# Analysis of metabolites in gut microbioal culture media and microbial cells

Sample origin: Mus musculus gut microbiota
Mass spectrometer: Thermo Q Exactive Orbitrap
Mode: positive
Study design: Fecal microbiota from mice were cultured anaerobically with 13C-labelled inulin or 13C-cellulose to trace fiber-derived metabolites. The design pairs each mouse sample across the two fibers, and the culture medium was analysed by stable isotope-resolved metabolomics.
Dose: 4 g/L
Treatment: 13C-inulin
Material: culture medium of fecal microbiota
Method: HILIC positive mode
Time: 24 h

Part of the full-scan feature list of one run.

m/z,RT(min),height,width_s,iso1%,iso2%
194.081,6.70,1.3e6,14,-,-
378.215,6.70,1.3e6,11,-,-
141.112,6.70,1.1e6,6,-,-
379.219,6.70,1.1e6,16,-,-
182.081,6.72,7.5e6,10,11,-
191.111,6.72,4.8e6,9,-,-
333.053,6.72,4.1e6,9,-,-
191.048,6.72,3.9e6,9,-,-
221.113,6.72,3.3e6,9,21,-
229.118,6.72,2.2e6,11,-,-
300.075,6.72,1.6e6,7,-,-
106.050,6.72,1.4e6,13,-,-
518.245,6.72,1.4e6,34,-,-
165.138,6.72,1.4e6,27,-,-
298.068,6.72,1.3e6,7,-,-
127.123,6.72,1.1e6,10,-,-
326.134,6.72,1.1e6,10,-,-
177.069,6.72,1.0e6,9,-,-
456.293,6.72,1.0e6,16,-,-
194.058,6.72,1.0e6,7,-,-
303.155,6.72,9.9e5,6,-,-
300.118,6.72,9.1e5,7,-,-
374.137,6.72,8.6e5,11,-,-
311.072,6.75,7.8e6,7,24,10
218.102,6.75,7.4e6,7,-,-
180.998,6.75,4.4e6,10,-,-
381.187,6.75,4.1e6,9,17,-
132.011,6.75,4.0e6,10,-,-
289.118,6.75,3.1e6,9,-,-
293.062,6.75,2.9e6,7,-,-
416.147,6.75,2.7e6,11,31,-
384.206,6.75,2.5e6,9,-,-
364.153,6.75,2.3e6,10,-,-
348.122,6.75,1.9e6,7,-,-
531.232,6.75,1.9e6,9,-,-
196.060,6.75,1.7e6,7,-,-
249.090,6.75,1.6e6,16,-,-
217.082,6.75,1.5e6,7,-,-
190.107,6.75,1.4e6,13,-,-
377.023,6.75,1.4e6,7,-,-
108.978,6.75,1.3e6,9,-,-
229.097,6.75,1.2e6,7,-,-
354.114,6.75,1.2e6,11,-,-
70.066,6.75,1.2e6,10,-,-
241.118,6.75,1.2e6,7,-,-
450.135,6.75,1.2e6,7,-,-
411.027,6.75,1.1e6,7,-,-
148.060,6.75,1.0e6,9,-,-
242.051,6.75,1.0e6,6,-,-
258.108,6.75,1.0e6,10,-,-
344.126,6.75,1.0e6,6,-,-
169.061,6.75,9.9e5,7,-,-
203.102,6.75,9.8e5,20,-,-
449.223,6.75,9.5e5,11,-,-
378.132,6.75,8.8e5,7,-,-
273.090,6.75,8.7e5,10,-,-
296.124,6.75,8.3e5,6,-,-
295.128,6.75,8.1e5,13,-,-
327.165,6.75,8.1e5,7,-,-
320.126,6.75,8.1e5,10,-,-
332.181,6.75,7.9e5,6,-,-
431.213,6.77,7.7e6,13,21,-
234.124,6.77,7.0e6,7,-,-
197.058,6.77,6.5e6,7,-,-
219.043,6.77,5.8e6,7,-,-
259.074,6.77,5.7e6,9,-,-
146.027,6.77,5.7e6,9,-,-
455.213,6.77,5.1e6,7,26,-
267.109,6.77,4.9e6,9,-,-
202.017,6.77,4.9e6,7,-,-
261.144,6.77,4.7e6,13,-,-
313.088,6.77,4.5e6,9,-,-
302.134,6.77,4.3e6,10,-,-
269.112,6.77,4.1e6,6,22,-
213.087,6.77,3.9e6,7,-,-
265.103,6.77,3.9e6,9,-,-
348.176,6.77,3.9e6,10,18,-
217.118,6.77,3.7e6,9,-,-
161.038,6.77,3.7e6,7,-,-
266.162,6.77,3.6e6,9,-,-
238.074,6.77,3.5e6,9,-,-
254.078,6.77,3.3e6,10,-,-
157.061,6.77,3.1e6,9,-,-
328.150,6.77,3.1e6,7,-,-
119.016,6.77,3.0e6,7,-,-
129.066,6.77,2.9e6,7,-,-
318.165,6.77,2.8e6,7,-,-
266.107,6.77,2.8e6,9,-,-
158.045,6.77,2.8e6,7,-,-
194.048,6.77,2.7e6,9,-,-
236.131,6.77,2.7e6,7,-,-
177.033,6.77,2.7e6,7,-,-
289.139,6.77,2.5e6,7,-,-
289.160,6.77,2.4e6,16,-,-
196.055,6.77,2.4e6,9,-,-
264.100,6.77,2.3e6,10,-,-
330.165,6.77,2.3e6,31,-,-
179.047,6.77,2.3e6,9,-,-
239.150,6.77,2.2e6,7,-,-
254.115,6.77,2.0e6,6,-,-
